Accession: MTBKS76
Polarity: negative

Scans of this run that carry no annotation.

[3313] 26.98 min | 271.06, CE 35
176.93,"15"
165.03,"4"
152.03,"7"
150.96,"100"
124.97,"3"
118.92,"3"
106.95,"4"

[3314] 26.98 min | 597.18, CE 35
580.06,"5"
579.03,"16"
561.20,"3"
507.02,"9"
490.15,"3"
489.14,"10"
478.15,"19"
477.01,"100"
460.00,"3"
459.03,"15"
418.14,"3"
417.09,"17"
388.10,"10"
387.11,"47"
358.10,"14"
357.05,"60"
301.10,"4"

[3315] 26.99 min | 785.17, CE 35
392.49,"2"
391.88,"100"
271.02,"53"

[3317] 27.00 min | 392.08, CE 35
272.01,"13"
270.99,"100"

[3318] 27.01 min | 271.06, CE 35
226.99,"2"
176.92,"14"
164.85,"5"
151.99,"7"
150.91,"100"
124.98,"4"
119.09,"3"
106.99,"3"

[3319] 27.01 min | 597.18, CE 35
580.11,"3"
579.07,"16"
561.12,"2"
507.07,"9"
489.06,"12"
477.96,"21"
476.96,"100"
460.04,"4"
459.08,"15"
418.19,"3"
417.14,"17"
388.05,"11"
387.03,"45"
358.06,"12"
357.07,"57"
301.06,"3"

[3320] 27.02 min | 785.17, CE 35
391.90,"100"
271.06,"55"

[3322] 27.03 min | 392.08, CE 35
271.95,"15"
270.95,"100"

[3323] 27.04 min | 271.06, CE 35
227.05,"2"
176.98,"15"
164.99,"4"
151.90,"8"
150.94,"100"
124.97,"3"
118.90,"3"
106.96,"3"

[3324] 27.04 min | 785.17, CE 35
391.95,"100"
271.01,"54"

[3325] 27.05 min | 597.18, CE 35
580.06,"3"
579.00,"17"
561.33,"3"
508.15,"3"
507.01,"8"
490.00,"2"
489.06,"11"
478.04,"22"
476.98,"100"
460.12,"3"
459.08,"13"
418.16,"4"
417.10,"14"
388.17,"8"
387.11,"47"
358.12,"11"
357.07,"51"
300.98,"2"

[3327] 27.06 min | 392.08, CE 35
271.98,"14"
271.04,"100"

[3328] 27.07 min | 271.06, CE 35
227.09,"2"
176.91,"15"
165.06,"4"
152.00,"7"
150.92,"100"
124.98,"3"
119.02,"3"
106.94,"3"

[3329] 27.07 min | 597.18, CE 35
580.00,"3"
579.00,"19"
561.05,"3"
507.01,"11"
490.18,"3"
489.11,"10"
478.05,"23"
476.99,"100"
460.04,"5"
459.03,"14"
418.17,"5"
417.10,"15"
388.17,"10"
387.08,"47"
358.13,"11"
357.03,"57"

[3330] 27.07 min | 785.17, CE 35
391.96,"100"
270.97,"59"

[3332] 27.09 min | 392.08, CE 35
271.97,"14"
271.02,"100"

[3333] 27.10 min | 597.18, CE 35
580.05,"5"
579.01,"17"
508.15,"2"
507.15,"9"
489.19,"10"
478.06,"19"
476.97,"100"
460.18,"4"
459.10,"11"
433.15,"3"
418.08,"4"
417.02,"16"
388.19,"11"
387.05,"47"
358.12,"12"
357.11,"57"

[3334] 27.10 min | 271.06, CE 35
176.93,"17"
165.06,"4"
151.99,"8"
150.93,"100"
125.00,"3"
119.03,"3"
106.97,"3"

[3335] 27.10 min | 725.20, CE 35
700.64,"4"
678.81,"4"
677.81,"11"
676.67,"6"
594.09,"33"
593.08,"95"
576.05,"37"
575.01,"100"
459.10,"4"
393.09,"6"
357.07,"4"
338.84,"4"
327.00,"26"
326.07,"4"
309.10,"9"
285.93,"10"
284.97,"47"
284.01,"44"
283.18,"7"
257.09,"13"
255.06,"25"
227.00,"5"

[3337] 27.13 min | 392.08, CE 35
271.98,"12"
271.00,"100"

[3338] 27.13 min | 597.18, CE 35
580.15,"3"
579.05,"18"
561.02,"3"
507.09,"9"
490.34,"2"
489.18,"11"
478.11,"20"
477.01,"100"
460.07,"3"
459.03,"16"
433.03,"2"
418.06,"4"
417.09,"16"
388.17,"9"
387.12,"47"
358.16,"11"
357.07,"64"

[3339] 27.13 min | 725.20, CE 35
700.52,"13"
678.87,"6"
677.76,"14"
676.67,"4"
594.21,"27"
593.10,"96"
579.17,"3"
576.10,"25"
575.07,"100"
459.01,"8"
431.18,"5"
393.10,"4"
328.03,"4"
327.03,"22"
326.01,"5"
309.02,"10"
285.95,"8"
284.97,"56"
284.04,"49"
256.95,"17"
256.03,"7"
255.10,"28"

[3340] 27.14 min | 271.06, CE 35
227.01,"3"
176.89,"13"
164.90,"5"
152.00,"8"
150.90,"100"
124.91,"3"
106.96,"2"

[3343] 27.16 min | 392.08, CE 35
271.97,"13"
271.00,"100"

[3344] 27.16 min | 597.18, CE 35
580.11,"4"
579.02,"18"
507.98,"2"
506.98,"10"
490.10,"3"
489.08,"12"
478.08,"18"
477.01,"100"
460.02,"3"
459.18,"10"
433.16,"3"
418.15,"4"
417.11,"16"
388.08,"8"
387.02,"51"
358.14,"13"
357.05,"62"

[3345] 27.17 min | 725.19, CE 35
700.54,"8"
678.90,"10"
677.80,"28"
676.84,"8"
594.00,"31"
593.14,"100"
579.19,"6"
576.09,"26"
575.06,"92"
458.96,"8"
430.95,"5"
392.95,"5"
357.07,"6"
327.09,"20"
326.19,"9"
308.92,"13"
286.05,"9"
284.99,"46"
284.05,"45"
257.01,"12"
256.02,"7"
254.98,"25"

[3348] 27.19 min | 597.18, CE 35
580.11,"3"
579.04,"16"
507.04,"10"
490.13,"2"
489.07,"10"
477.98,"21"
476.96,"100"
460.07,"3"
459.08,"15"
433.12,"4"
418.02,"4"
417.02,"19"
388.15,"10"
387.08,"46"
358.09,"11"
357.07,"57"

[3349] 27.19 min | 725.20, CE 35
678.83,"11"
677.68,"36"
676.79,"11"
594.18,"31"
593.08,"100"
579.10,"5"
576.07,"23"
575.06,"92"
459.12,"9"
393.04,"6"
357.02,"5"
339.13,"5"
327.01,"17"
309.08,"13"
286.11,"6"
285.09,"39"
284.02,"36"
283.10,"5"
257.08,"9"
256.05,"6"
254.97,"28"
226.89,"6"

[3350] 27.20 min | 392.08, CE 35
271.98,"12"
270.97,"100"

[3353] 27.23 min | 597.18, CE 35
580.11,"4"
579.03,"15"
561.10,"2"
508.09,"2"
507.05,"9"
490.07,"3"
489.03,"11"
477.95,"21"
476.93,"100"
460.10,"4"
459.12,"14"
433.04,"2"
418.16,"4"
417.11,"16"
388.19,"9"
387.07,"47"
358.18,"10"
357.10,"61"

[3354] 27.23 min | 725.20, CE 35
678.78,"10"
677.82,"40"
676.99,"19"
594.03,"31"
593.10,"100"
576.13,"26"
575.07,"100"
458.97,"4"
393.10,"4"
356.93,"7"
328.20,"4"
327.15,"22"
326.39,"6"
310.16,"3"
309.08,"8"
286.00,"7"
285.02,"43"
284.02,"36"
283.25,"6"
257.02,"11"
256.05,"4"
255.11,"19"

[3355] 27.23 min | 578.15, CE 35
307.07,"10"
306.00,"100"
287.99,"3"
271.99,"6"
270.95,"4"
254.11,"4"

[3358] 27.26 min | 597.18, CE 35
580.16,"4"
579.02,"19"
561.12,"3"
506.96,"9"
490.12,"2"
489.08,"14"
477.99,"21"
477.03,"100"
460.04,"4"
459.01,"14"
418.10,"3"
417.03,"18"
388.09,"9"
387.06,"43"
358.01,"10"
357.02,"58"

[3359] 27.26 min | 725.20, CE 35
678.79,"17"
677.76,"55"
676.78,"28"
609.10,"8"
594.17,"29"
593.09,"100"
579.13,"6"
576.14,"30"
574.98,"97"
459.00,"7"
357.00,"5"
327.11,"27"
326.15,"7"
309.03,"16"
286.00,"10"
285.00,"50"
283.99,"37"
283.06,"4"
256.99,"14"
255.96,"7"
254.95,"24"
227.11,"5"

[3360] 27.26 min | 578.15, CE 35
306.99,"10"
305.98,"100"
288.09,"3"
272.07,"5"
271.05,"3"
254.10,"5"

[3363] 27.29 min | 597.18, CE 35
580.15,"4"
579.05,"17"
508.04,"2"
507.00,"9"
490.06,"3"
489.04,"12"
478.05,"19"
476.95,"100"
460.05,"3"
459.03,"17"
418.19,"3"
417.19,"15"
388.11,"9"
387.03,"47"
358.15,"11"
357.07,"57"

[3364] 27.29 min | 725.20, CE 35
678.84,"15"
677.78,"58"
676.82,"32"
609.18,"8"
594.14,"37"
593.11,"100"
579.19,"4"
576.06,"28"
575.00,"87"
459.02,"7"
392.97,"5"
356.98,"5"
328.07,"5"
327.01,"24"
309.02,"8"
286.13,"7"
285.05,"47"
283.98,"36"
283.07,"8"
256.90,"9"
256.02,"5"
255.02,"23"

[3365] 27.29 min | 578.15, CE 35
307.09,"10"
305.98,"100"
288.02,"4"
272.07,"4"
271.05,"3"
253.99,"4"

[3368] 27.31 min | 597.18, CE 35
580.09,"3"
579.05,"15"
507.01,"8"
490.12,"3"
489.06,"12"
478.01,"18"
476.95,"100"
460.19,"3"
459.13,"12"
417.12,"17"
388.12,"8"
387.03,"44"
358.04,"13"
357.12,"56"

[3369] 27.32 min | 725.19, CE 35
678.73,"17"
677.75,"73"
676.89,"35"
609.11,"7"
594.07,"26"
593.05,"100"
576.15,"27"
575.04,"87"
459.21,"6"
393.05,"5"
357.17,"5"
328.02,"4"
327.00,"25"
309.08,"8"
286.13,"6"
285.05,"48"
284.02,"54"
283.11,"5"
257.07,"10"
256.17,"6"
255.05,"29"
226.91,"5"

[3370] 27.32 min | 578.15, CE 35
307.08,"9"
305.98,"100"
288.07,"3"
272.06,"6"
270.99,"3"
253.98,"5"

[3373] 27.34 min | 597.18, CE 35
580.14,"4"
579.03,"17"
561.04,"3"
507.04,"9"
490.10,"2"
489.05,"11"
478.12,"19"
476.97,"100"
460.08,"4"
459.02,"15"
433.10,"3"
418.21,"5"
417.09,"16"
388.20,"9"
387.05,"47"
358.03,"15"
357.04,"58"

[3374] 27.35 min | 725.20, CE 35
678.77,"28"
677.83,"80"
676.81,"17"
609.06,"8"
594.04,"31"
593.09,"100"
576.12,"34"
575.10,"95"
459.12,"5"
430.99,"4"
357.04,"9"
328.02,"6"
327.09,"25"
308.99,"13"
286.17,"6"
285.05,"51"
284.00,"41"
283.09,"5"
281.09,"4"
256.90,"14"
256.02,"8"
255.02,"26"

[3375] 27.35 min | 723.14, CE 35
676.87,"100"
676.23,"9"
609.12,"9"
593.16,"20"
575.02,"23"
459.13,"2"
327.07,"5"
309.04,"2"
285.07,"9"
284.00,"6"
255.02,"5"

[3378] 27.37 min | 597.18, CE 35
580.15,"5"
579.02,"14"
561.15,"2"
508.17,"3"
507.11,"8"
490.11,"3"
489.12,"9"
478.04,"20"
476.94,"100"
459.07,"14"
433.17,"3"
418.09,"4"
417.05,"15"
388.15,"11"
387.05,"40"
358.15,"11"
357.12,"55"

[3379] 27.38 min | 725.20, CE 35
678.80,"14"
677.79,"73"
676.71,"29"
609.20,"8"
594.07,"29"
593.06,"100"
579.16,"4"
576.07,"27"
575.05,"87"
459.09,"6"
393.12,"6"
357.06,"4"
326.94,"23"
309.05,"11"
285.95,"7"
284.97,"35"
284.00,"43"
283.19,"6"
281.16,"4"
257.08,"15"
255.04,"23"
226.94,"4"

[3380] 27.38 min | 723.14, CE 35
676.78,"100"
609.03,"10"
593.07,"18"
575.15,"17"
327.04,"5"
309.13,"2"
285.11,"7"
284.04,"5"
255.02,"5"

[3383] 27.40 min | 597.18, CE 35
580.03,"4"
579.03,"18"
561.23,"2"
507.03,"9"
490.19,"2"
489.08,"11"
478.05,"19"
476.97,"100"
460.16,"4"
459.06,"14"
433.17,"3"
418.19,"3"
417.03,"16"
388.21,"8"
387.09,"45"
358.05,"10"
357.12,"55"

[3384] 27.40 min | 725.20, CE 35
678.76,"17"
677.75,"89"
676.82,"48"
609.15,"10"
594.11,"29"
593.10,"96"
576.05,"25"
575.05,"100"
459.09,"8"
356.98,"6"
339.01,"6"
328.12,"6"
327.01,"25"
309.01,"11"
286.15,"7"
285.02,"45"
284.04,"44"
283.32,"6"
257.03,"10"
256.02,"6"
255.11,"24"
227.00,"4"

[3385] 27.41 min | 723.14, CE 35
676.75,"100"
609.09,"11"
593.18,"19"
575.15,"18"
327.03,"5"
285.19,"6"
284.01,"6"
255.05,"4"

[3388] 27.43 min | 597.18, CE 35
580.03,"5"
579.06,"21"
508.03,"2"
507.00,"11"
490.14,"3"
489.10,"11"
478.03,"22"
476.99,"100"
460.13,"4"
459.05,"12"
433.02,"3"
418.20,"3"
417.05,"18"
388.21,"11"
387.09,"48"
358.14,"14"
357.06,"61"

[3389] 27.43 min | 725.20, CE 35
678.96,"11"
677.80,"82"
676.80,"33"
609.15,"12"
594.18,"26"
593.08,"100"
576.08,"24"
575.03,"79"
459.08,"6"
431.00,"4"
393.01,"5"
357.13,"4"
328.01,"4"
327.03,"22"
309.05,"8"
286.06,"8"
284.99,"50"
283.85,"37"
256.97,"10"
256.02,"6"
255.04,"23"
227.01,"3"

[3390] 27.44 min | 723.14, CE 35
676.76,"100"
610.14,"2"
609.05,"10"
593.06,"24"
575.15,"22"
326.98,"6"
285.04,"8"
283.99,"8"
255.02,"5"

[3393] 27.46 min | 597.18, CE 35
578.95,"18"
507.92,"2"
506.99,"11"
490.14,"2"
489.13,"10"
478.04,"21"
476.99,"100"
459.98,"2"
459.03,"16"
433.01,"3"
418.16,"3"
417.09,"15"
388.19,"10"
387.08,"44"
358.04,"13"
357.07,"61"

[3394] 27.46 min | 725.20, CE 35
678.82,"15"
677.80,"95"
676.79,"12"
610.00,"4"
609.09,"5"
594.10,"30"
593.09,"93"
579.04,"4"
576.06,"33"
575.01,"100"
459.08,"8"
431.12,"4"
393.01,"4"
327.10,"22"
325.96,"4"
309.06,"11"
299.07,"4"
286.03,"6"
284.92,"47"
283.91,"43"
256.96,"16"
255.00,"21"

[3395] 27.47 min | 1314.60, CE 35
1268.34,"100"

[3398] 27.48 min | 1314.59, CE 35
1268.29,"100"

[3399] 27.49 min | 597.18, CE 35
580.08,"5"
578.99,"18"
561.16,"3"
508.10,"2"
506.96,"8"
490.12,"3"
489.01,"10"
477.92,"20"
476.92,"100"
460.13,"3"
459.12,"15"
418.07,"4"
417.03,"17"
388.07,"9"
387.08,"46"
358.08,"9"
357.07,"61"

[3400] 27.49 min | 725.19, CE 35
678.86,"15"
677.78,"80"
676.77,"24"
610.20,"5"
609.17,"12"
594.12,"24"
593.02,"100"
576.09,"25"
575.10,"75"
459.10,"10"
393.08,"4"
357.10,"6"
338.86,"5"
327.04,"20"
325.91,"3"
309.08,"11"
286.02,"6"
285.06,"37"
284.02,"42"
257.08,"13"
256.12,"4"
254.97,"18"

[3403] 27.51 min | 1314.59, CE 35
1268.26,"100"

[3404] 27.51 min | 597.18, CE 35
580.15,"4"
579.00,"15"
561.07,"3"
507.98,"3"
507.00,"10"
490.09,"3"
489.06,"10"
478.06,"18"
476.95,"100"
460.07,"3"
459.05,"15"
433.08,"3"
418.08,"3"
417.04,"17"
388.09,"10"
387.09,"47"
358.15,"11"
357.11,"58"

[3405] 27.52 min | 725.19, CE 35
678.93,"16"
677.71,"86"
676.67,"25"
610.09,"4"
609.08,"9"
594.22,"32"
593.09,"100"
576.12,"27"
575.07,"83"
574.44,"5"
393.06,"5"
356.83,"5"
339.13,"5"
327.03,"21"
309.05,"11"
285.97,"5"
284.98,"43"
283.94,"46"
282.83,"7"
257.12,"12"
256.07,"6"
254.99,"30"

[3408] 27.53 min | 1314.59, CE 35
1268.32,"100"
